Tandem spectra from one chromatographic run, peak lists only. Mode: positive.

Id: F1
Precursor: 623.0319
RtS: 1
mz: [125.962, 269.922, 287.933, 289.929, 290.914, 329.946, 331.943, 333.939, 351.949, 353.947, 373.956, 393.963, 395.960, 413.970, 415.966, 455.983, 457.979, 475.989, 477.985, 478.982, 540.004, 541.007, 558.015, 623.032]
intensity: [35, 54, 47, 79, 49, 35, 121, 39, 97, 43, 39, 235, 46, 140, 136, 185, 64, 231, 352, 38, 999, 90, 318, 820]

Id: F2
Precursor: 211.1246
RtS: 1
mz: [70.026, 71.028, 72.006, 86.062, 86.967, 92.985, 98.028, 98.969, 104.980, 111.998, 112.960, 114.061, 114.966, 122.993, 126.051, 127.057, 130.972, 132.982, 134.995, 137.044, 138.100, 139.101, 140.930, 148.986, 149.015, 153.038, 154.048, 155.053, 155.128, 161.013, 165.115, 166.100, 167.131, 183.126, 194.095, 211.125]
intensity: [766, 41, 42, 205, 44, 127, 466, 43, 117, 50, 50, 193, 60, 217, 56, 96, 83, 42, 261, 55, 802, 57, 41, 56, 68, 181, 999, 127, 163, 61, 57, 84, 56, 388, 100, 693]

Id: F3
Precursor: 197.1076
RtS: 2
mz: [70.027, 70.919, 72.044, 72.897, 92.985, 98.026, 98.941, 100.042, 106.974, 111.996, 116.954, 122.974, 124.083, 124.992, 125.086, 126.050, 132.931, 134.068, 134.971, 136.992, 141.112, 142.928, 150.944, 153.039, 153.077, 154.048, 155.051, 169.109, 180.080, 195.092, 197.108]
intensity: [230, 59, 94, 28, 33, 263, 95, 59, 31, 61, 76, 30, 366, 75, 31, 36, 197, 24, 50, 34, 109, 46, 104, 99, 32, 999, 69, 318, 86, 24, 261]

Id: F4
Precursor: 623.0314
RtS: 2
mz: [125.962, 269.922, 287.935, 289.930, 290.914, 291.926, 311.935, 329.948, 331.943, 333.939, 351.950, 353.944, 373.956, 391.968, 393.964, 395.958, 413.971, 415.965, 455.982, 457.979, 475.989, 477.985, 540.004, 541.006, 558.015, 623.032]
intensity: [43, 49, 45, 82, 41, 37, 41, 41, 136, 49, 108, 52, 41, 38, 241, 47, 167, 143, 211, 73, 251, 391, 999, 88, 324, 850]

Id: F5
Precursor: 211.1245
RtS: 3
mz: [70.026, 72.007, 86.061, 86.966, 92.985, 98.027, 98.943, 104.980, 109.057, 110.029, 111.996, 112.961, 114.060, 116.981, 122.993, 125.040, 126.052, 127.058, 130.975, 132.978, 134.995, 135.999, 137.011, 138.100, 139.102, 148.986, 150.942, 153.041, 154.048, 155.055, 155.129, 166.102, 183.128, 194.095, 209.109, 211.124]
intensity: [588, 72, 250, 53, 106, 442, 59, 129, 35, 45, 59, 38, 280, 92, 238, 78, 44, 74, 83, 35, 118, 38, 72, 739, 58, 48, 51, 148, 999, 53, 161, 35, 463, 112, 48, 830]

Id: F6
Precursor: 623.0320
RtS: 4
mz: [269.922, 289.930, 291.925, 331.943, 333.939, 351.951, 353.946, 373.956, 393.962, 395.959, 413.970, 415.966, 455.982, 457.978, 475.989, 477.985, 478.985, 540.004, 541.006, 558.014, 623.031]
intensity: [41, 59, 39, 119, 38, 78, 51, 42, 219, 43, 144, 131, 197, 61, 220, 350, 44, 999, 96, 320, 871]

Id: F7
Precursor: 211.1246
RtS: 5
mz: [70.027, 72.005, 86.061, 92.988, 98.027, 104.980, 110.029, 111.994, 112.962, 114.060, 116.932, 116.983, 122.993, 127.055, 130.973, 130.998, 134.995, 137.041, 138.100, 148.985, 149.013, 152.044, 153.040, 154.048, 155.056, 155.128, 156.051, 161.016, 166.099, 167.131, 183.126, 184.130, 194.098, 197.106, 209.109, 211.124]
intensity: [627, 63, 201, 106, 610, 256, 55, 59, 48, 342, 47, 82, 357, 77, 135, 38, 246, 70, 799, 51, 78, 40, 131, 999, 72, 147, 44, 78, 55, 38, 532, 48, 55, 39, 67, 897]

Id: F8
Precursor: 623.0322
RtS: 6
mz: [269.923, 287.933, 289.930, 290.914, 291.924, 331.944, 351.951, 353.946, 373.955, 393.963, 395.958, 413.970, 415.966, 455.982, 457.978, 475.990, 477.985, 540.004, 541.006, 558.015, 623.032]
intensity: [40, 43, 70, 37, 41, 141, 88, 56, 40, 235, 37, 147, 144, 178, 69, 233, 375, 999, 88, 347, 889]

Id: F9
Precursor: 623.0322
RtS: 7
mz: [125.963, 269.922, 287.934, 289.930, 290.914, 291.925, 309.941, 329.947, 331.943, 333.940, 351.951, 352.936, 353.947, 373.955, 391.966, 393.963, 413.970, 415.966, 455.982, 457.980, 475.990, 477.985, 478.982, 540.004, 541.006, 558.015, 623.031]
intensity: [43, 46, 42, 81, 53, 47, 40, 41, 124, 39, 93, 38, 53, 54, 37, 242, 165, 141, 212, 64, 232, 385, 34, 999, 94, 328, 780]

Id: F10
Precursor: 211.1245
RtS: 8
mz: [70.027, 72.006, 86.061, 98.026, 104.981, 111.996, 114.061, 116.981, 122.993, 124.083, 126.050, 127.057, 130.971, 131.000, 132.930, 132.985, 134.995, 137.041, 138.101, 147.000, 148.989, 149.014, 150.942, 153.040, 154.047, 155.053, 155.129, 161.012, 164.958, 166.096, 166.997, 183.126, 194.096, 197.111, 209.108, 211.125]
intensity: [541, 68, 246, 635, 108, 100, 313, 91, 475, 57, 133, 87, 82, 73, 92, 80, 159, 103, 867, 76, 70, 72, 53, 295, 999, 147, 170, 66, 105, 76, 151, 376, 46, 62, 90, 929]

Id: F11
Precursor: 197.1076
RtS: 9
mz: [70.027, 72.041, 72.899, 82.030, 90.914, 98.026, 98.943, 100.043, 109.043, 111.995, 114.917, 116.955, 124.083, 124.991, 125.087, 126.014, 126.050, 127.057, 130.974, 132.930, 134.969, 136.990, 137.043, 138.990, 141.113, 142.927, 146.998, 150.942, 152.080, 153.040, 154.048, 155.053, 169.110, 180.078, 195.089, 197.107]
intensity: [408, 122, 56, 37, 26, 307, 104, 160, 34, 37, 29, 47, 404, 109, 28, 35, 37, 35, 41, 125, 27, 42, 39, 39, 213, 53, 47, 186, 58, 141, 999, 77, 364, 70, 28, 393]

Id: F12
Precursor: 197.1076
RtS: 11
mz: [70.026, 72.042, 72.899, 82.029, 92.989, 98.026, 98.942, 99.031, 100.043, 110.030, 111.994, 114.917, 116.956, 124.083, 124.991, 125.088, 132.930, 136.992, 137.043, 141.111, 146.994, 150.942, 152.080, 153.039, 153.077, 154.048, 155.052, 155.946, 169.109, 180.078, 195.093, 197.108]
intensity: [369, 116, 62, 33, 25, 286, 116, 30, 81, 25, 43, 47, 73, 461, 94, 66, 146, 30, 70, 140, 33, 171, 60, 204, 30, 999, 54, 54, 260, 76, 62, 435]

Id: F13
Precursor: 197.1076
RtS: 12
mz: [70.027, 70.918, 72.043, 72.901, 92.986, 98.026, 98.942, 99.028, 100.043, 106.978, 109.042, 110.025, 111.999, 114.917, 116.955, 124.082, 124.989, 125.085, 127.058, 132.930, 133.004, 136.991, 141.111, 150.943, 152.083, 152.982, 153.041, 154.048, 155.004, 155.053, 155.948, 169.109, 173.963, 180.078, 195.092, 197.107]
intensity: [353, 32, 121, 52, 26, 271, 159, 31, 129, 24, 29, 23, 62, 62, 32, 405, 76, 36, 46, 277, 24, 24, 198, 191, 70, 23, 175, 999, 29, 48, 48, 291, 29, 70, 36, 387]

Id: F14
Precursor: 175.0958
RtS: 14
mz: [70.027, 82.960, 84.044, 84.978, 100.974, 116.041, 118.892, 118.988, 121.005, 130.068, 133.009, 137.001]
intensity: [999, 52, 90, 86, 108, 120, 59, 213, 67, 145, 99, 79]

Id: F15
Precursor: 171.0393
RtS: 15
mz: [106.033, 123.038, 124.046, 134.032, 135.035, 152.045, 153.048]
intensity: [64, 27, 87, 999, 138, 194, 22]

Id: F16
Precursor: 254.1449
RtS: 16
mz: [70.027, 98.027, 122.067, 125.042, 154.048, 166.109, 167.094, 168.097, 194.108, 195.092, 196.095, 254.145]
intensity: [39, 115, 32, 215, 23, 27, 366, 23, 93, 999, 71, 81]

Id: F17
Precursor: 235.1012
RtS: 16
mz: [70.027, 81.009, 82.016, 83.024, 93.011, 110.040, 111.043, 121.009, 137.043, 138.039, 146.034, 149.045, 154.048, 162.078, 166.037, 207.104, 217.090, 235.101]
intensity: [47, 30, 85, 55, 55, 999, 32, 42, 27, 24, 21, 35, 55, 160, 51, 81, 82, 496]

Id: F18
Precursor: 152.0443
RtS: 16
mz: [70.026, 77.002, 79.017, 80.013, 81.021, 82.028, 92.975, 94.031, 95.016, 105.012, 106.033, 107.041, 108.012, 110.003, 122.030, 123.039, 124.046, 128.017, 134.032, 135.002, 135.035, 136.047, 137.020]
intensity: [21, 108, 57, 139, 31, 40, 21, 145, 43, 43, 195, 46, 67, 121, 29, 77, 66, 36, 999, 279, 63, 41, 30]

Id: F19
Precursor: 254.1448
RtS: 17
mz: [70.027, 98.027, 122.067, 125.042, 154.048, 166.110, 167.094, 168.096, 194.107, 195.092, 196.095, 197.105, 254.145]
intensity: [45, 122, 33, 234, 26, 27, 384, 26, 89, 999, 77, 21, 88]

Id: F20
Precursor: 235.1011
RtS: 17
mz: [70.027, 81.009, 82.017, 83.024, 93.011, 110.040, 111.043, 121.009, 128.021, 137.044, 138.039, 146.034, 149.045, 154.048, 162.078, 166.037, 190.076, 207.104, 217.089, 235.102]
intensity: [56, 32, 88, 64, 68, 999, 38, 43, 32, 26, 24, 131, 32, 56, 166, 55, 20, 77, 90, 480]

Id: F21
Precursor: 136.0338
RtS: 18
mz: [64.974, 66.990, 91.019, 91.990, 94.006, 109.019, 119.005, 120.007, 136.034]
intensity: [25, 22, 25, 221, 58, 44, 999, 32, 445]

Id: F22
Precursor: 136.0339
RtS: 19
mz: [91.990, 94.006, 109.020, 119.005, 120.008, 136.034]
intensity: [199, 63, 47, 999, 43, 480]

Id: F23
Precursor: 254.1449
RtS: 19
mz: [70.027, 98.027, 105.037, 110.039, 122.066, 124.010, 125.041, 135.040, 154.048, 166.109, 167.094, 168.097, 194.107, 195.092, 196.095, 254.146]
intensity: [55, 124, 24, 37, 40, 69, 225, 38, 26, 27, 386, 24, 102, 999, 82, 89]

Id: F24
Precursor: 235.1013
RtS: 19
mz: [70.027, 81.008, 82.016, 83.025, 84.045, 93.010, 110.040, 111.043, 111.997, 121.010, 121.047, 123.026, 128.022, 130.972, 137.043, 138.040, 146.033, 154.048, 162.078, 166.036, 207.103, 217.089, 235.101]
intensity: [72, 29, 74, 29, 31, 32, 999, 46, 27, 29, 25, 21, 41, 27, 26, 22, 254, 51, 128, 50, 68, 95, 502]

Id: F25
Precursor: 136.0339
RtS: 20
mz: [91.990, 94.006, 109.019, 119.005, 120.007, 136.034]
intensity: [208, 64, 46, 999, 46, 458]

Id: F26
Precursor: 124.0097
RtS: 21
mz: [77.001, 77.997, 79.003, 80.013, 81.015, 94.030, 96.010, 103.023, 105.038, 105.996, 111.000, 124.009]
intensity: [62, 999, 143, 923, 131, 47, 402, 77, 69, 66, 109, 734]

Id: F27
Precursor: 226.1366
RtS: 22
mz: [70.027, 84.045, 98.027, 112.045, 125.042, 126.046, 127.057, 136.084, 153.040, 154.048, 155.052, 181.075, 181.111, 209.108, 210.111, 226.137]
intensity: [137, 138, 41, 73, 999, 41, 20, 51, 91, 547, 28, 21, 175, 895, 51, 62]

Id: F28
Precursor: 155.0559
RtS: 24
mz: [68.010, 70.027, 71.029, 72.897, 80.014, 82.029, 83.036, 83.979, 85.004, 92.987, 97.043, 98.026, 99.058, 108.036, 110.028, 112.044, 114.012, 123.026, 124.033, 125.042, 127.057, 128.057, 130.036, 130.972, 135.034, 136.048, 138.028, 148.986, 153.040, 155.056]
intensity: [46, 683, 16, 14, 27, 493, 35, 16, 109, 37, 21, 53, 70, 34, 49, 29, 25, 58, 50, 36, 405, 26, 51, 26, 19, 34, 25, 17, 49, 999]

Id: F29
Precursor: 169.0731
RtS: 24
mz: [70.027, 72.006, 77.001, 78.004, 79.017, 80.021, 84.046, 91.019, 92.023, 93.035, 94.036, 95.014, 96.019, 96.047, 98.027, 103.022, 104.025, 105.028, 106.035, 110.040, 115.025, 119.039, 120.051, 121.054, 122.057, 123.040, 124.046, 132.018, 133.047, 134.032, 135.036, 141.075, 152.044, 153.043, 154.049, 169.073]
intensity: [830, 196, 77, 55, 72, 43, 32, 70, 107, 43, 81, 42, 29, 242, 214, 372, 827, 44, 39, 26, 25, 39, 423, 999, 60, 38, 125, 28, 26, 658, 53, 102, 200, 34, 57, 408]

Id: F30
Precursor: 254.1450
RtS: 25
mz: [70.027, 98.027, 122.067, 125.042, 154.048, 167.094, 168.097, 194.108, 195.092, 196.095, 254.145]
intensity: [33, 111, 33, 225, 24, 338, 25, 76, 999, 74, 80]

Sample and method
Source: Staphylococcus sp.
Mass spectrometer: impact HD
Preparation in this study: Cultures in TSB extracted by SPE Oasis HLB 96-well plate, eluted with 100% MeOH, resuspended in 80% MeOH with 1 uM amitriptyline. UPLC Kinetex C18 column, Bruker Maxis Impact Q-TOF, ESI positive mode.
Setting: human skin isolate
Medium: TSB
Extract: SPE HLB, 100% MeOH elution
Material: culture extract of skin isolate
Project: Human Skin Microbiome Isolates
Keywords: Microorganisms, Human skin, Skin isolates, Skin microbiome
